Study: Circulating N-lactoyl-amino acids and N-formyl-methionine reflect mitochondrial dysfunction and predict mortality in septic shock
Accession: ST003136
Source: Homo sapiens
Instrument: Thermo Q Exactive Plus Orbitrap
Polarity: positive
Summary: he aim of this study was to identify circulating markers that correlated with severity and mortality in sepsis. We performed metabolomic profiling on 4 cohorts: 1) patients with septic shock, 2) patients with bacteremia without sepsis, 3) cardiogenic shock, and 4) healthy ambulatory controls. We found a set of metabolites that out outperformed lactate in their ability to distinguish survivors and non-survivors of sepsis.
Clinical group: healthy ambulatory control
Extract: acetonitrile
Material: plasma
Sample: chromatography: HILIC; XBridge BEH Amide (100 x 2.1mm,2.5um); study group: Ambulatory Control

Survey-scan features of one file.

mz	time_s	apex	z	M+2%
989.984	351	3.6e5	-	-
87.218	351	3.5e5	-	-
592.953	351	2.9e5	-	-
874.966	351	2.2e5	-	-
838.962	351	2.2e5	-	-
684.926	351	2.1e5	-	-
108.249	351	2.0e5	-	-
96.329	351	1.9e5	-	-
745.623	351	1.9e5	-	-
246.951	351	1.7e5	-	-
829.004	351	1.6e5	-	-
770.961	351	1.5e5	-	-
90.977	352	9.0e5	-	-
229.155	352	7.9e5	-	-
147.022	352	7.0e5	-	-
662.975	352	4.8e5	-	-
251.137	352	4.5e5	-	-
679.515	352	4.0e5	-	-
292.976	352	3.2e5	-	-
554.999	352	3.0e5	-	-
442.950	352	2.2e5	-	-
207.014	353	7.2e5	-	-
652.014	353	5.9e5	2	-
929.067	353	5.2e5	-	-
371.020	353	4.7e5	-	-
734.018	353	4.6e5	-	-
675.975	353	4.4e5	-	-
775.019	353	3.9e5	-	-
789.022	354	7.7e5	-	-
581.992	354	7.7e5	-	-
377.028	354	7.0e5	-	-
186.983	354	6.8e5	-	-
459.031	354	6.6e5	-	-
687.103	354	6.5e5	-	-
523.097	354	6.4e5	-	-
622.996	354	6.3e5	-	-
693.016	354	5.2e5	-	-
499.989	354	5.2e5	-	-
745.998	354	5.0e5	-	-
871.026	354	5.0e5	-	-
359.091	354	4.9e5	-	-
253.015	354	4.9e5	-	-
603.035	354	4.7e5	-	-
268.851	354	4.5e5	-	-
634.974	354	4.2e5	-	-
593.973	354	4.0e5	-	-
716.977	354	4.0e5	-	-
541.033	354	3.9e5	-	-
511.970	354	3.8e5	-	-
828.000	354	3.8e5	-	-
552.971	354	3.5e5	-	-
128.947	354	3.0e5	-	-
566.974	354	3.0e5	-	-
192.037	354	2.6e5	-	-
541.492	354	1.8e5	-	-
847.064	356	8.5e5	-	-
605.099	356	6.9e5	-	-
540.991	356	6.4e5	-	-
663.995	356	5.3e5	-	-
268.950	356	3.9e5	-	-
582.494	356	2.5e5	-	-
253.974	356	2.0e5	-	-
364.046	357	7.4e5	-	-
664.997	357	3.8e5	-	-
528.053	357	3.8e5	-	-
688.958	357	2.6e5	-	-
354.008	357	2.6e5	-	-
727.042	357	2.3e5	-	-
268.962	357	2.0e5	-	-
104.987	358	5.4e5	-	-
446.049	358	5.2e5	-	-
610.055	358	3.6e5	-	-
587.000	358	2.9e5	-	-
592.004	358	2.6e5	-	-
232.017	359	7.8e5	-	-
481.035	359	7.1e5	-	-
340.991	359	7.1e5	-	-
396.022	359	6.7e5	-	-
257.009	359	6.2e5	-	-
478.025	359	6.2e5	-	-
104.957	359	5.7e5	-	-
110.071	359	5.5e5	-	-
337.981	359	5.0e5	-	-
563.038	359	4.8e5	-	-
560.029	359	4.5e5	-	-
269.047	359	4.1e5	-	-
422.994	359	3.7e5	-	-
105.007	359	3.0e5	-	-
419.983	359	2.9e5	-	-
104.981	359	2.6e5	-	-
498.970	359	2.4e5	-	-
583.991	359	2.3e5	-	-
669.002	359	2.3e5	-	-
269.031	359	2.2e5	-	-
643.483	359	1.8e5	-	-
133.061	360	6.9e5	-	-
106.050	360	6.8e5	-	-
259.028	360	6.3e5	-	-
505.036	360	3.2e5	-	-
526.101	360	3.1e5	-	-
504.997	360	2.3e5	-	-
308.990	360	1.6e5	-	-
155.043	361	8.4e5	-	-
250.102	361	8.2e5	-	-
296.066	361	8.0e5	-	-
423.033	361	4.2e5	-	-
821.420	361	3.2e5	-	-
78.106	361	2.9e5	-	-
444.098	361	2.6e5	-	-
281.009	361	2.3e5	-	-
768.938	361	2.0e5	-	-
534.409	361	1.3e5	-	-
365.031	362	7.0e5	-	-
251.983	362	4.2e5	-	-
447.033	362	4.1e5	-	-
226.976	362	3.6e5	-	-
323.020	362	3.5e5	-	-
451.905	362	3.1e5	-	-
623.953	362	2.8e5	-	-
186.911	362	2.7e5	-	-
268.966	362	2.5e5	-	-
414.108	362	2.1e5	-	-
128.970	362	2.1e5	-	-
598.871	362	1.9e5	-	-
78.956	362	1.9e5	-	-
269.986	362	1.6e5	-	-
469.447	364	3.0e5	-	-
178.009	364	2.3e5	-	-
106.971	364	1.6e5	-	-
199.990	365	1.7e5	-	-
136.021	365	1.5e5	-	-
159.076	366	7.9e5	-	-
378.062	366	7.7e5	-	-
378.012	366	6.4e5	-	-
253.999	366	4.7e5	-	-
466.076	366	4.5e5	-	-
336.001	366	4.1e5	-	-
460.015	366	3.4e5	-	-
739.417	366	2.7e5	-	-
401.973	366	2.6e5	-	-
460.065	366	2.2e5	-	-
575.412	366	2.2e5	-	-
242.048	366	1.6e5	-	-
118.086	366	1.4e5	-	-
492.907	367	7.2e5	-	-
296.059	367	5.6e5	-	-
548.079	367	5.5e5	-	-
645.936	367	5.3e5	-	-
630.082	367	4.9e5	-	-
627.891	367	3.8e5	-	-
105.002	367	3.4e5	-	-
657.414	367	3.3e5	-	-
481.428	367	3.3e5	-	-
651.853	367	2.5e5	-	-
762.877	367	2.4e5	-	-
856.860	367	2.1e5	-	-
542.068	367	1.9e5	-	-
378.920	367	1.9e5	-	-
102.055	367	1.8e5	-	-
124.087	367	1.7e5	-	-
296.918	367	1.7e5	-	-
135.003	367	1.6e5	-	-
624.070	367	1.5e5	-	-
692.854	367	1.5e5	-	-
483.976	367	1.5e5	-	-
520.919	368	8.1e5	-	-
438.916	368	7.5e5	-	-
518.966	368	7.3e5	-	-
533.909	368	6.4e5	-	-
820.919	368	6.2e5	1	-
902.921	368	6.1e5	-	-
104.956	368	5.8e5	-	-
182.115	368	5.6e5	-	-
264.119	368	5.3e5	-	-
873.901	368	4.5e5	-	-
542.927	368	3.3e5	-	-
844.880	368	3.2e5	-	-
885.880	368	3.1e5	-	-
522.430	368	3.0e5	-	-
721.875	368	2.8e5	-	-
903.423	368	2.8e5	-	-
481.915	368	2.6e5	-	-
463.887	368	2.4e5	-	-
318.900	368	2.3e5	-	-
751.398	368	1.8e5	-	-
788.935	368	1.8e5	-	-
648.891	368	1.7e5	-	-
628.394	368	1.4e5	-	-
592.452	369	6.1e5	-	-
251.952	369	3.7e5	-	-
563.430	369	3.0e5	-	-
862.422	369	2.9e5	-	-
350.972	369	2.1e5	-	-
482.906	369	2.0e5	-	-
520.944	369	1.8e5	-	-
833.401	369	1.8e5	-	-
252.953	369	1.3e5	-	-
656.913	371	8.6e5	-	-
779.917	371	7.5e5	-	-
586.890	371	7.0e5	-	-
697.914	371	6.8e5	-	-
615.912	371	6.6e5	-	-
78.106	371	3.8e5	-	-
212.972	371	2.8e5	-	-
616.413	371	2.2e5	-	-
77.969	371	1.2e5	-	-
750.896	372	9.0e5	1	-
861.920	372	6.6e5	-	-
602.922	372	6.0e5	-	-
720.014	372	5.4e5	-	-
931.942	372	5.4e5	-	-
768.438	372	5.2e5	-	-
728.914	372	4.8e5	-	-
709.894	372	4.2e5	-	-
292.942	372	4.2e5	-	-
128.960	372	4.1e5	-	-
481.930	372	3.5e5	-	-
294.938	372	3.3e5	-	-
514.967	372	3.2e5	-	-
978.003	372	3.2e5	-	-
415.958	372	3.1e5	-	-
950.960	372	3.0e5	-	-
706.932	372	2.5e5	-	-
730.893	372	1.8e5	-	-
646.936	372	1.8e5	-	-
985.427	372	1.8e5	-	-
187.018	372	1.7e5	-	-
71.657	372	1.6e5	-	-
745.656	372	1.5e5	-	-
703.476	373	9.0e5	-	-
674.455	373	8.9e5	-	-
715.457	373	7.8e5	-	-
738.916	373	7.4e5	-	-
633.453	373	6.5e5	2	-
527.991	373	6.0e5	-	-
686.435	373	5.1e5	-	-
809.440	373	4.8e5	2	-
646.911	373	4.7e5	-	-
855.501	373	4.4e5	-	-
269.146	373	3.9e5	-	-
439.925	373	3.9e5	-	-
937.003	373	3.9e5	-	-
955.903	373	3.7e5	-	-
278.944	373	3.6e5	-	-
932.444	373	2.8e5	-	-
436.012	373	2.6e5	-	-
944.424	373	2.1e5	-	-
664.998	373	2.1e5	-	-
710.396	373	1.7e5	-	-
681.942	373	1.7e5	-	-
434.984	373	1.5e5	-	-
73.238	373	1.1e5	-	-
907.982	374	9.1e5	1	-
75.444	374	9.0e5	-	-
919.963	374	8.9e5	2	-
351.024	374	7.8e5	-	-
785.479	374	7.7e5	-	-
551.451	374	7.5e5	2	-
87.977	374	7.2e5	-	-
732.497	374	6.4e5	-	-
742.967	374	6.2e5	-	-
826.479	374	6.1e5	2	-
896.002	374	6.0e5	-	-
78.107	374	5.9e5	-	-
802.018	374	5.8e5	-	-
510.449	374	5.5e5	-	-
838.461	374	5.0e5	-	-
884.021	374	4.9e5	-	-
791.898	374	4.6e5	-	-
867.482	374	4.6e5	-	-
84.556	374	4.5e5	-	-
908.482	374	4.2e5	-	-
814.500	374	4.0e5	-	-
850.440	374	3.7e5	2	-
268.946	374	3.5e5	-	-
679.514	374	3.3e5	-	-
87.218	374	3.3e5	-	-
824.969	374	2.9e5	-	-
843.520	374	2.7e5	-	-
688.959	374	2.1e5	-	-
186.912	374	2.0e5	-	-
518.014	374	1.9e5	-	-
354.009	374	1.9e5	-	-
80.769	374	1.7e5	-	-
123.003	374	1.3e5	-	-
849.940	375	8.5e5	1	-
622.976	375	7.9e5	-	-
756.458	375	7.8e5	-	-
786.954	375	7.7e5	-	-
638.011	375	6.6e5	-	-
914.902	375	6.5e5	-	-
960.963	375	6.4e5	-	-
727.437	375	6.2e5	-	-
228.992	375	5.8e5	-	-
879.462	375	5.6e5	-	-
104.998	375	5.6e5	-	-
351.019	375	5.3e5	-	-
563.933	375	5.2e5	-	-
943.923	375	5.0e5	-	-
604.433	375	4.4e5	2	-
105.000	375	4.4e5	-	-
949.483	375	4.3e5	-	-
269.027	375	4.2e5	-	-
545.889	375	4.1e5	-	-
645.434	375	4.0e5	-	-
989.984	375	3.9e5	-	-
810.916	375	3.9e5	-	-
891.442	375	3.6e5	2	-
564.909	375	3.5e5	-	-
684.925	375	3.2e5	-	-
766.927	375	3.1e5	-	-
624.929	375	2.9e5	-	-
868.957	375	2.8e5	-	-
360.946	375	2.6e5	-	-
187.012	375	2.4e5	-	-
96.329	375	1.8e5	-	-
966.022	375	1.8e5	-	-
600.018	375	1.8e5	-	-
770.961	375	1.8e5	-	-
668.893	376	8.6e5	-	-
270.977	376	8.4e5	-	-
574.910	376	6.8e5	-	-
104.958	376	4.1e5	-	-
460.924	376	4.0e5	-	-
333.956	376	3.2e5	-	-
268.855	376	2.9e5	-	-
774.857	376	2.6e5	-	-
459.921	376	1.4e5	-	-
128.949	377	7.4e5	-	-
504.888	377	7.2e5	-	-
356.913	377	6.3e5	-	-
422.885	377	5.7e5	-	-
318.900	377	4.1e5	-	-
340.882	377	3.4e5	-	-
400.903	377	3.4e5	-	-
129.002	377	2.4e5	-	-
441.034	379	8.0e5	1	-
503.008	379	6.3e5	-	-
140.068	379	5.8e5	-	-
244.079	379	3.6e5	-	-
570.959	379	3.0e5	-	-
526.970	379	2.4e5	-	-
592.940	379	2.1e5	-	-
546.998	379	1.9e5	-	-
569.981	379	1.3e5	-	-
370.999	379	1.1e5	-	-
695.072	380	8.4e5	1	29
443.013	380	8.0e5	-	-
717.054	380	5.8e5	1	39
739.036	380	4.2e5	1	37
151.048	380	3.7e5	-	-
209.073	380	3.1e5	-	-
375.005	380	2.5e5	-	-
396.987	380	1.4e5	-	-
779.029	380	1.1e5	1	-
823.018	380	8.4e4	-	-
845.000	380	7.7e4	-	-
247.004	380	7.4e4	-	-
112.087	380	5.1e4	-	-
155.043	381	4.3e5	-	-
353.023	381	2.9e5	1	16
165.051	381	2.9e5	-	-
152.032	381	2.8e5	-	-
159.113	381	2.3e5	-	-
239.064	381	1.9e5	-	-
285.069	381	1.7e5	-	-
162.076	381	1.6e5	-	-
262.081	381	1.3e5	-	-
227.064	381	1.1e5	-	-
199.069	381	1.1e5	-	-
78.765	381	9.7e4	-	-
289.071	381	9.4e4	-	-
271.090	381	9.1e4	-	-
126.103	381	8.7e4	-	-
260.074	381	8.4e4	-	-
288.119	381	8.1e4	-	-
261.076	381	8.1e4	-	-
258.110	381	7.1e4	-	-
386.124	381	6.8e4	-	-
139.048	381	5.5e4	-	-
176.103	382	7.3e5	1	-
148.060	382	3.2e5	-	-
185.032	382	2.1e5	-	-
217.155	382	1.8e5	-	-
214.059	382	1.6e5	-	-
109.060	382	1.3e5	-	-
263.087	382	9.0e4	-	-
263.056	382	8.9e4	-	-
367.991	382	7.6e4	-	-
82.052	382	6.1e4	-	-
375.138	382	6.0e4	-	-
158.092	382	5.5e4	-	-
330.098	382	5.5e4	-	-
93.021	382	4.9e4	-	-
332.145	382	4.1e4	-	-
219.097	382	4.1e4	-	-
392.116	383	2.6e5	-	-
95.060	383	1.8e5	-	-
318.129	383	1.5e5	-	-
146.117	383	1.4e5	-	-
